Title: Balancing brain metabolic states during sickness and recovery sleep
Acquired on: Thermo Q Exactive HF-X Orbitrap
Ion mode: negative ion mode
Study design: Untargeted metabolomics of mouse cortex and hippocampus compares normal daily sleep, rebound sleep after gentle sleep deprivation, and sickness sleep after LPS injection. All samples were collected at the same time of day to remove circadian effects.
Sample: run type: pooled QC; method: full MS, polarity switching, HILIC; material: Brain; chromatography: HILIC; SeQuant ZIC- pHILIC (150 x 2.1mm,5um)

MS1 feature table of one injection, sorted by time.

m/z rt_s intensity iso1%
82.9789 553 4.9e5 -
122.9851 554 1.7e6 -
134.0471 554 1.5e6 -
95.9617 554 1.2e6 -
286.8947 554 1.1e6 -
244.9385 554 9.6e5 -
428.0044 554 8.9e5 -
282.8900 554 5.6e5 -
103.9988 554 3.0e5 -
168.0430 554 3.0e5 -
174.0211 555 3.6e6 -
204.9127 555 1.5e6 -
439.0885 555 8.9e5 -
156.0301 556 4.0e6 -
80.9686 556 6.6e5 -
479.0962 556 4.2e5 -
278.0044 556 3.1e5 -
256.0227 557 4.5e6 10
180.8997 557 8.3e5 -
86.9746 557 4.2e5 -
174.0475 559 4.0e6 -
160.0613 559 1.7e6 -
296.0303 559 9.7e5 -
357.1066 559 7.3e5 -
397.1142 559 7.0e5 -
84.0454 559 5.1e5 -
318.0123 559 4.7e5 -
152.9958 559 3.7e5 -
389.0965 560 1.9e6 -
86.5167 560 1.7e6 -
133.0608 560 9.0e5 -
132.0419 560 7.0e5 -
429.1041 560 6.8e5 -
532.1545 560 6.0e5 -
343.0909 560 5.9e5 -
171.1026 560 3.4e5 -
238.9671 560 3.3e5 -
136.0435 560 3.0e5 -
173.3739 561 1.7e6 20
174.7111 561 1.6e6 -
140.0116 561 5.2e5 -
71.0138 561 3.9e5 -
214.0741 561 3.0e5 -
177.0481 562 1.2e6 -
108.0423 562 9.4e5 -
175.0619 562 9.0e5 -
133.0271 562 6.6e5 -
451.0862 562 4.9e5 -
572.1623 562 3.1e5 -
225.0991 563 4.5e6 13
137.0405 563 4.0e6 -
174.0337 563 2.9e6 -
174.0573 563 2.3e6 -
74.0246 563 2.2e6 -
174.0275 563 2.2e6 -
273.0380 563 2.1e6 -
174.0816 563 1.6e6 -
206.9581 563 4.7e5 -
96.9930 563 4.2e5 -
362.9978 563 3.1e5 -
171.0064 564 3.8e6 -
371.0705 564 1.6e6 -
411.0783 564 7.8e5 -
205.9602 564 6.7e5 -
320.9871 564 5.2e5 -
196.0226 564 5.1e5 -
403.0054 564 3.9e5 -
113.0436 564 3.7e5 -
244.9079 564 3.6e5 -
174.0370 565 3.4e6 -
219.1752 565 3.3e6 -
115.0399 565 1.0e6 -
329.0599 565 5.4e5 -
307.1145 565 3.9e5 -
557.0799 565 3.3e5 -
166.0289 565 3.0e5 -
273.9659 566 8.0e5 -
386.0620 566 5.7e5 -
154.0122 566 3.3e5 -
207.9558 566 3.0e5 -
157.1232 567 4.4e6 -
368.0360 567 4.9e5 -
173.0107 567 4.6e5 -
382.1001 567 4.6e5 -
346.0542 569 4.5e6 8
129.0919 569 2.5e6 -
304.0436 569 1.2e6 -
326.9606 569 3.2e5 -
478.0899 569 3.2e5 -
78.9590 570 4.0e6 -
138.0195 570 3.8e6 -
300.0487 570 1.7e6 8
116.9283 570 7.3e5 -
351.0055 570 4.2e5 -
366.9653 570 3.6e5 -
169.0869 570 3.3e5 -
382.0939 570 3.3e5 -
88.0403 571 3.6e6 -
93.0344 571 3.6e6 -
143.1075 571 3.1e6 -
248.9835 571 1.8e6 -
156.9459 571 1.6e6 -
402.9865 571 8.1e5 -
252.9882 571 6.8e5 -
365.0017 571 6.4e5 -
212.9624 571 6.3e5 -
346.9700 571 3.6e5 -
192.9882 571 3.1e5 -
96.9695 572 3.0e6 -
84.0090 572 1.7e6 -
270.9315 572 7.5e5 -
163.0733 572 7.4e5 -
180.8998 572 5.8e5 -
103.0036 572 5.4e5 -
191.0196 572 4.1e5 -
106.0409 572 4.1e5 -
659.1141 572 3.5e5 -
312.9550 572 3.4e5 -
111.0198 572 3.4e5 -
517.0238 572 3.0e5 -
495.0421 573 4.5e6 13
175.0442 573 3.5e6 -
229.0116 573 2.9e6 -
73.0294 573 2.5e6 -
166.9935 573 1.4e6 -
174.0881 573 1.0e6 -
555.0089 573 4.1e5 -
428.0262 574 2.4e6 14
112.0515 574 2.2e6 -
274.1044 574 2.1e6 12
487.0999 574 1.9e6 15
147.0297 574 1.9e6 -
647.0649 574 1.6e6 18
401.0056 574 9.8e5 14
405.0103 574 9.6e5 12
168.9905 574 6.6e5 -
131.0824 574 5.9e5 -
80.7580 574 3.8e5 -
401.0252 574 3.1e5 -
170.9971 574 3.0e5 -
280.0226 574 2.9e5 -
219.1753 575 3.0e6 -
211.0012 575 6.4e5 -
553.0478 575 5.3e5 -
498.9924 575 4.1e5 22
464.9770 575 3.8e5 -
422.9539 575 3.4e5 -
345.0103 575 3.1e5 -
115.0764 576 4.6e6 -
132.0301 576 3.8e6 -
89.0244 576 1.1e6 -
341.0042 576 4.6e5 -
87.0451 578 3.1e6 -
73.0294 578 2.8e6 -
493.0266 578 1.5e6 14
334.1254 578 1.0e6 11
99.0087 578 8.4e5 -
207.0144 578 7.2e5 -
121.0294 579 4.0e6 -
143.1076 579 3.4e6 -
278.5284 579 9.8e5 20
344.0385 579 6.9e5 -
174.9468 579 3.8e5 -
172.9578 579 3.6e5 -
580.0465 579 3.1e5 -
324.9451 579 2.9e5 -
246.9679 580 1.2e6 -
429.0578 580 4.8e5 -
398.9553 580 4.1e5 -
338.9885 581 1.9e6 8
84.0090 581 1.5e6 -
317.0276 581 1.1e6 11
258.0382 581 1.0e6 -
154.0621 581 9.3e5 -
78.9590 582 4.5e6 -
116.9284 582 1.3e6 -
253.0499 582 9.2e5 9
268.9159 582 7.3e5 -
147.0440 582 4.2e5 -
234.9233 582 3.4e5 -
115.0763 583 4.5e6 -
148.0331 583 3.4e6 19
219.1753 583 3.2e6 -
302.5333 583 2.9e6 3
89.0244 583 1.1e6 -
103.0399 583 9.9e5 -
251.0035 583 5.2e5 -
147.0332 583 4.5e5 -
628.0565 583 3.3e5 -
171.0410 583 2.9e5 -
121.0294 584 3.9e6 -
156.9460 584 1.5e6 -
275.1248 584 1.0e6 15
247.0306 584 9.3e5 -
259.0222 584 9.1e5 -
67.3431 584 6.4e5 -
303.0351 584 4.9e5 -
328.9807 584 4.8e5 -
67.3437 584 4.0e5 -
147.0161 584 3.6e5 -
